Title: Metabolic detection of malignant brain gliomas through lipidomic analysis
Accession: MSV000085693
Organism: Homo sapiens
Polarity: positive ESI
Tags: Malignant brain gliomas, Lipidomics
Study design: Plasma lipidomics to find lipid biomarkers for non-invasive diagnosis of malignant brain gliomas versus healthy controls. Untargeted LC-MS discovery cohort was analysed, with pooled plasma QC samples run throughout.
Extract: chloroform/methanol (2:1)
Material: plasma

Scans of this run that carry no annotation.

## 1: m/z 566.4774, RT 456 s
280.2633 <999>; 490.4615 <173>; 281.2662 <100>; 491.4664 <37>; 98.0605 <35>; 81.0703 <30>; 95.0858 <27>; 69.0705 <26>; 57.0707 <24>; 262.2532 <23>; 67.0548 <19>; 83.0860 <18>; 71.0862 <15>

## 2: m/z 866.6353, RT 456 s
184.0733 <999>; 86.0970 <181>; 808.5825 <101>; 124.9999 <90>; 146.9817 <52>; 185.0766 <45>; 809.5900 <32>; 60.0815 <27>; 104.1077 <21>; 806.5558 <19>; 807.5638 <19>; 71.0736 <18>

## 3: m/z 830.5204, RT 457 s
184.0733 <999>; 86.0970 <203>; 125.0000 <115>; 830.5222 <105>; 60.0816 <38>; 185.0770 <30>; 146.9818 <21>; 104.1076 <16>; 71.0736 <14>

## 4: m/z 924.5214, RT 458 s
184.0733 <999>; 86.0970 <193>; 924.5226 <157>; 125.0000 <118>; 185.0769 <61>; 71.0736 <17>; 98.9846 <17>; 104.1073 <13>; 87.1000 <10>

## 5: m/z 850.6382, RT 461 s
184.0733 <999>; 86.0970 <183>; 792.5895 <165>; 124.9999 <102>; 793.5959 <53>; 146.9819 <37>; 60.0815 <35>; 71.0736 <22>; 59.0613 <22>; 185.0764 <21>; 781.5466 <19>; 104.1073 <14>; 782.5557 <12>; 98.9849 <11>

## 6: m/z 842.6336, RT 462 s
184.0733 <999>; 86.0970 <170>; 784.5847 <127>; 124.9999 <79>; 785.5869 <38>; 185.0768 <34>; 60.0816 <25>; 810.5945 <14>; 104.1072 <11>

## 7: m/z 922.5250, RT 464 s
184.0733 <999>; 86.0970 <199>; 922.5248 <172>; 125.0000 <117>; 185.0773 <27>; 71.0737 <19>; 104.1075 <16>; 98.9847 <15>; 146.9817 <11>

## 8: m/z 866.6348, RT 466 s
184.0733 <999>; 86.0970 <166>; 808.5840 <163>; 125.0000 <89>; 809.5881 <54>; 60.0815 <30>; 185.0769 <28>; 71.0736 <12>; 104.1074 <12>

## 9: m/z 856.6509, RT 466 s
184.0733 <999>; 86.0970 <159>; 544.3399 <119>; 125.0001 <77>; 185.0770 <44>; 60.0816 <35>; 766.5730 <28>; 545.3414 <20>; 784.5822 <20>; 104.1075 <14>; 797.5802 <13>; 146.9817 <12>; 767.5754 <11>

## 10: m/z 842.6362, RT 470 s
184.0733 <999>; 784.5842 <164>; 86.0970 <162>; 125.0000 <78>; 785.5902 <46>; 185.0767 <27>; 60.0815 <26>; 104.1073 <11>; 71.0736 <11>

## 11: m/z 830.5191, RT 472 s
184.0733 <999>; 86.0970 <208>; 830.5236 <125>; 125.0000 <104>; 60.0816 <35>; 185.0767 <29>; 146.9819 <23>; 71.0737 <17>; 104.1075 <13>; 647.4962 <13>

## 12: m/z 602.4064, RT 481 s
59.0612 <999>; 602.4059 <604>; 530.4542 <261>; 566.4301 <83>; 531.4591 <52>; 60.0452 <37>; 280.2638 <35>; 526.4342 <22>; 512.4443 <21>; 369.3519 <18>; 81.0707 <11>

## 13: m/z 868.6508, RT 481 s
184.0734 <999>; 86.0970 <174>; 810.5989 <152>; 125.0000 <92>; 811.6002 <53>; 185.0772 <38>; 104.1075 <14>

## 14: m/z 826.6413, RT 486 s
184.0733 <999>; 768.5897 <159>; 86.0970 <158>; 125.0000 <83>; 769.5928 <38>; 60.0816 <30>; 185.0769 <27>; 104.1074 <16>; 71.0737 <11>

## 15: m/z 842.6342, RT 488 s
184.0732 <999>; 86.0970 <167>; 784.5842 <123>; 124.9999 <89>; 785.5878 <44>; 185.0771 <44>; 60.0815 <32>; 59.0611 <30>; 810.6207 <21>; 104.1075 <11>; 809.6406 <11>

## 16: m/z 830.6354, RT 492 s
184.0734 <999>; 86.0970 <177>; 772.5853 <164>; 125.0001 <88>; 773.5890 <49>; 185.0770 <35>; 60.0816 <29>; 59.0612 <14>; 104.1074 <12>

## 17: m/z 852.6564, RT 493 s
184.0733 <999>; 794.6055 <173>; 86.0970 <158>; 125.0000 <94>; 795.6078 <48>; 60.0816 <31>; 185.0770 <25>; 104.1075 <17>; 71.0735 <12>

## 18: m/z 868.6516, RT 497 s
184.0733 <999>; 86.0970 <161>; 810.5997 <151>; 125.0000 <80>; 811.6022 <68>; 185.0778 <29>

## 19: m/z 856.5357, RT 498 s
184.0733 <999>; 86.0970 <282>; 146.9817 <124>; 125.0000 <100>; 185.0770 <72>; 673.5144 <70>; 797.4969 <54>; 60.0814 <29>; 798.5927 <29>; 71.0735 <24>; 95.0859 <20>; 186.0775 <20>; 87.1002 <18>; 81.0704 <17>

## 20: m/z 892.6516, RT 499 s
184.0733 <999>; 834.6003 <184>; 86.0970 <177>; 125.0000 <104>; 835.6038 <61>; 185.0768 <26>; 71.0737 <13>

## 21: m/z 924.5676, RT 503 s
856.5817 <999>; 146.9818 <562>; 673.5184 <462>; 857.5875 <399>; 86.0971 <355>; 184.0735 <324>; 674.5182 <175>; 797.5050 <105>; 651.5343 <86>; 81.0705 <38>; 79.0548 <36>; 93.0705 <32>; 71.0736 <31>; 91.0545 <30>

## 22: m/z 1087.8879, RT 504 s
544.4490 <999>; 334.2504 <625>; 545.4521 <216>; 335.2534 <70>; 95.0860 <49>; 316.2396 <42>; 81.0705 <33>; 280.2635 <30>; 78.0112 <25>; 109.1013 <25>; 85.1012 <18>; 251.2358 <15>; 184.0733 <15>; 83.0856 <15>

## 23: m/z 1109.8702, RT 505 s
566.4308 <999>; 530.4542 <224>; 567.4352 <185>; 531.4585 <47>; 508.4711 <41>; 86.0973 <11>; 184.0737 <11>; 146.9821 <10>

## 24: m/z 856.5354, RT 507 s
184.0733 <999>; 86.0970 <195>; 125.0000 <106>; 856.5392 <103>; 185.0770 <36>; 60.0816 <31>; 146.9819 <16>; 71.0736 <14>; 104.1072 <13>; 98.9847 <10>; 673.5156 <10>

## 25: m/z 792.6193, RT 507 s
184.0733 <999>; 86.0970 <151>; 734.5691 <139>; 125.0000 <75>; 735.5721 <41>; 60.0816 <28>; 185.0769 <27>; 104.1073 <12>; 59.0612 <12>; 71.0736 <10>

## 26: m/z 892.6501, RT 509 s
184.0733 <999>; 834.6001 <214>; 86.0970 <174>; 125.0000 <91>; 835.6031 <79>; 756.5555 <31>; 185.0771 <29>; 146.9818 <26>; 104.1073 <19>; 71.0735 <13>; 98.9846 <11>

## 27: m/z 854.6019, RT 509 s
184.0733 <999>; 86.0970 <176>; 854.6033 <141>; 125.0000 <101>; 60.0816 <36>; 185.0770 <29>; 104.1074 <13>; 71.0737 <12>

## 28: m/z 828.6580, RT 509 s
184.0733 <999>; 770.6055 <160>; 86.0970 <155>; 125.0000 <92>; 771.6097 <56>; 185.0772 <32>; 60.0816 <30>; 104.1074 <18>; 71.0736 <17>; 102.0553 <14>; 59.0611 <12>

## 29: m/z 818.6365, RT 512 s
184.0733 <999>; 760.5848 <191>; 86.0970 <155>; 125.0000 <92>; 761.5881 <60>; 185.0766 <32>; 60.0816 <27>; 104.1075 <15>; 71.0734 <12>

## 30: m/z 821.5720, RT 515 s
184.0734 <999>; 185.0770 <199>; 86.0970 <196>; 762.5908 <158>; 125.0001 <99>; 186.0778 <89>; 763.5942 <61>; 753.5876 <50>; 60.0816 <35>; 59.0612 <33>; 570.5223 <29>; 87.1002 <27>; 146.9820 <20>; 694.5178 <16>

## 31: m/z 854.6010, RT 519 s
184.0734 <999>; 86.0971 <202>; 854.6071 <127>; 125.0002 <97>; 185.0770 <40>; 146.9820 <34>; 60.0816 <19>; 599.5032 <15>; 71.0738 <11>; 67.0547 <10>

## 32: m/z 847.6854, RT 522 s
184.0734 <999>; 86.0971 <193>; 760.5847 <152>; 125.0002 <92>; 185.0775 <48>; 761.5861 <46>; 60.0815 <42>; 104.1075 <12>; 146.9816 <12>

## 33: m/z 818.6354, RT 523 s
184.0734 <999>; 760.5846 <198>; 86.0970 <141>; 125.0000 <77>; 761.5895 <68>; 185.0770 <28>; 60.0816 <26>; 104.1075 <13>

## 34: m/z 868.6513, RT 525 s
184.0734 <999>; 810.6006 <182>; 86.0970 <151>; 125.0000 <86>; 811.6030 <61>; 185.0767 <29>; 104.1074 <11>

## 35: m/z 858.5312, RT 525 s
184.0733 <999>; 86.0971 <230>; 124.9997 <132>; 858.5431 <79>; 185.0771 <77>; 91.9365 <26>; 104.1075 <22>; 60.0816 <19>; 256.0938 <19>; 71.0739 <16>; 369.3528 <15>; 184.0031 <15>; 536.5103 <14>; 181.2206 <13>

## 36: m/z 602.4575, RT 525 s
526.4390 <999>; 527.4426 <229>; 316.2404 <164>; 392.2557 <113>; 252.2315 <82>; 602.4542 <67>; 224.2376 <57>; 59.0612 <53>; 374.2459 <50>; 280.2639 <45>; 81.0705 <43>; 71.0862 <42>; 57.0706 <40>; 69.0707 <35>

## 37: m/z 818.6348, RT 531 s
184.0733 <999>; 86.0970 <176>; 760.5852 <152>; 125.0000 <73>; 761.5858 <38>; 60.0815 <30>; 185.0768 <29>; 104.1074 <13>; 71.0736 <13>; 59.0611 <12>

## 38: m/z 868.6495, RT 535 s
184.0734 <999>; 810.6011 <226>; 86.0970 <164>; 125.0001 <89>; 811.6047 <67>; 185.0772 <28>; 104.1074 <19>; 71.0735 <11>

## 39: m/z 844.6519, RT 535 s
184.0734 <999>; 786.6001 <192>; 86.0970 <147>; 125.0000 <74>; 787.6036 <67>; 185.0768 <30>; 60.0816 <30>; 71.0736 <14>

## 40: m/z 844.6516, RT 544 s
184.0734 <999>; 786.6002 <201>; 86.0970 <169>; 125.0001 <86>; 787.6024 <65>; 60.0816 <31>; 185.0770 <28>; 104.1076 <13>; 71.0735 <11>

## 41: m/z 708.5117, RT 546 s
495.2657 <999>; 663.4531 <858>; 439.2031 <541>; 383.1403 <512>; 551.3284 <431>; 327.0779 <337>; 607.3900 <299>; 664.4565 <281>; 496.2694 <212>; 708.5087 <126>; 57.0702 <118>; 552.3312 <117>; 440.2068 <105>; 384.1435 <79>

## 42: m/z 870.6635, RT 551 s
184.0733 <999>; 86.0970 <170>; 812.6146 <165>; 124.9999 <87>; 185.0766 <62>; 813.6167 <52>; 146.9814 <18>; 104.1073 <16>; 71.0735 <10>

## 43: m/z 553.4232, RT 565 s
553.4229 <999>; 153.0522 <485>; 185.0785 <170>; 59.0610 <37>; 147.1165 <23>; 81.0705 <17>; 95.0861 <17>; 109.1013 <12>; 369.3502 <11>; 544.2840 <9>; 93.0703 <9>; 161.1322 <8>; 88.1127 <8>; 231.9630 <7>

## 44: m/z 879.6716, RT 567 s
184.0733 <999>; 86.0970 <157>; 125.0000 <105>; 879.6707 <61>; 185.0769 <22>; 104.1075 <16>

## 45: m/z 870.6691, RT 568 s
184.0733 <999>; 812.6158 <203>; 86.0970 <161>; 125.0000 <82>; 813.6190 <58>; 185.0769 <32>; 104.1074 <14>

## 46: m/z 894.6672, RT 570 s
184.0733 <999>; 836.6151 <206>; 86.0970 <172>; 125.0000 <90>; 837.6197 <77>; 146.9817 <27>; 185.0770 <24>; 104.1074 <12>; 835.5947 <11>

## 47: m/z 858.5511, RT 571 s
184.0733 <999>; 86.0970 <216>; 125.0000 <106>; 146.9817 <54>; 60.0815 <36>; 675.5275 <31>; 185.0770 <30>; 799.5223 <22>; 71.0738 <16>; 104.1076 <14>

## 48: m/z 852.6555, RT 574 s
184.0733 <999>; 794.6057 <185>; 86.0970 <173>; 124.9999 <100>; 795.6076 <70>; 185.0772 <36>; 60.0816 <35>; 88.1126 <22>; 71.0736 <10>

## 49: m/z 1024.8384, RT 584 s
1024.8444 <999>; 95.0859 <134>; 81.0705 <133>; 589.4800 <111>; 184.0734 <101>; 783.6130 <99>; 86.0969 <89>; 815.6320 <84>; 514.6717 <84>; 109.1009 <84>; 768.5842 <84>; 701.8927 <83>; 135.1167 <81>; 775.5989 <80>

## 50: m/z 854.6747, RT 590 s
184.0733 <999>; 796.6215 <182>; 86.0970 <139>; 124.9999 <89>; 797.6237 <51>; 185.0766 <27>; 60.0814 <25>; 88.1125 <19>; 104.1076 <14>

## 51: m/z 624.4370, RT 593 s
59.0612 <999>; 624.4364 <937>; 588.4604 <244>; 589.4598 <34>; 91.9291 <22>; 88.1128 <21>; 60.0646 <19>; 109.1010 <18>; 293.1238 <17>; 76.8813 <16>; 50.9730 <13>; 50.9567 <12>

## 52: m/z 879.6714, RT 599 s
184.0733 <999>; 86.0970 <193>; 125.0000 <105>; 879.6721 <54>; 185.0765 <31>; 104.1073 <17>; 71.0735 <15>; 98.9844 <12>

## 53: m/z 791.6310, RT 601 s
59.0612 <999>; 184.0733 <251>; 383.3304 <130>; 86.0970 <47>; 384.3349 <46>; 81.0706 <45>; 369.3510 <44>; 185.0769 <17>; 95.0864 <17>; 370.3546 <15>; 135.1169 <14>; 147.1169 <14>; 93.0705 <12>; 124.9999 <12>

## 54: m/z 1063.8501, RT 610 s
1027.7615 <999>; 1028.7760 <237>; 745.5179 <204>; 739.8030 <190>; 88.1127 <185>; 146.9820 <160>; 184.0738 <151>; 300.9169 <147>; 268.0216 <144>; 263.0169 <133>

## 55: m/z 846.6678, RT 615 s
184.0734 <999>; 788.6160 <173>; 86.0970 <163>; 125.0001 <69>; 789.6189 <47>; 59.0612 <39>; 60.0816 <26>; 185.0769 <26>; 104.1075 <12>

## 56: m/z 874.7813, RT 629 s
184.0733 <999>; 86.0970 <210>; 807.6343 <135>; 624.5680 <106>; 185.0770 <105>; 125.0001 <101>; 815.6328 <80>; 816.6403 <62>; 146.9815 <28>; 748.5632 <25>; 186.0780 <19>; 88.1125 <19>; 104.1073 <17>; 817.6342 <15>

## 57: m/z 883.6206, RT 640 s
184.0733 <999>; 86.0970 <164>; 125.0000 <105>; 883.6215 <37>; 185.0768 <31>; 104.1075 <19>; 88.1125 <17>

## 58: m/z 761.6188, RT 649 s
59.0612 <999>; 184.0734 <322>; 369.3512 <130>; 91.0579 <59>; 73.0475 <48>; 86.0969 <44>; 299.0627 <42>; 161.1324 <41>; 135.1169 <41>; 370.3530 <40>; 81.0706 <39>; 147.1170 <37>; 300.0631 <37>; 301.0593 <35>

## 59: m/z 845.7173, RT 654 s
184.0732 <999>; 86.0970 <149>; 787.6675 <104>; 124.9999 <79>; 788.6717 <39>; 185.0769 <27>; 60.0816 <26>; 104.1073 <14>

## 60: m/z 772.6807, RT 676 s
59.0612 <999>; 369.3516 <428>; 772.6818 <150>; 370.3542 <77>; 147.1164 <58>; 95.0860 <41>; 161.1327 <41>; 135.1171 <39>; 184.0738 <37>; 60.0645 <35>; 109.1018 <31>; 81.0706 <30>; 337.2352 <30>; 83.0863 <26>

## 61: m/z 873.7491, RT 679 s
184.0733 <999>; 86.0970 <135>; 815.7000 <105>; 125.0000 <91>; 816.7025 <42>; 185.0766 <29>; 104.1074 <12>

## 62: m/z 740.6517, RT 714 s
740.6559 <999>; 369.3519 <832>; 161.1327 <165>; 147.1165 <131>; 370.3540 <111>; 280.0851 <92>; 334.9940 <76>; 258.7953 <75>; 87.8917 <67>; 61.9858 <57>

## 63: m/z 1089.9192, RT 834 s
1089.9167 <999>; 721.5739 <429>; 722.5700 <132>; 91.9363 <51>; 536.2950 <32>; 184.0739 <28>; 181.1216 <20>

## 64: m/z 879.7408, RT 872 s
879.7384 <999>; 95.0861 <111>; 81.0707 <106>; 88.1128 <92>; 80.9485 <82>; 90.9419 <63>; 398.7732 <63>; 69.0706 <63>; 67.0551 <62>; 216.9254 <61>; 574.1611 <61>; 853.6042 <60>; 611.8950 <57>; 85.0667 <56>

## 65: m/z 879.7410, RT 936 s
879.7377 <999>; 95.0861 <88>; 806.1944 <64>; 770.5201 <62>; 103.0052 <54>; 80.9484 <49>

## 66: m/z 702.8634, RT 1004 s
90.9772 <999>; 226.9514 <903>; 158.9641 <715>; 430.9144 <400>; 362.9278 <281>; 91.9366 <68>; 507.8784 <39>; 73.0293 <38>; 294.9393 <37>; 253.7709 <34>; 446.9406 <33>; 258.0599 <33>; 693.7787 <32>; 118.8469 <29>

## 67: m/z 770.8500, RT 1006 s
90.9772 <999>; 226.9512 <966>; 158.9639 <631>; 430.9150 <337>; 362.9253 <275>; 184.0730 <57>; 498.9024 <51>; 486.9947 <48>; 219.2216 <45>; 638.3776 <44>; 135.0039 <44>; 128.9533 <41>; 122.9532 <37>; 86.0975 <37>
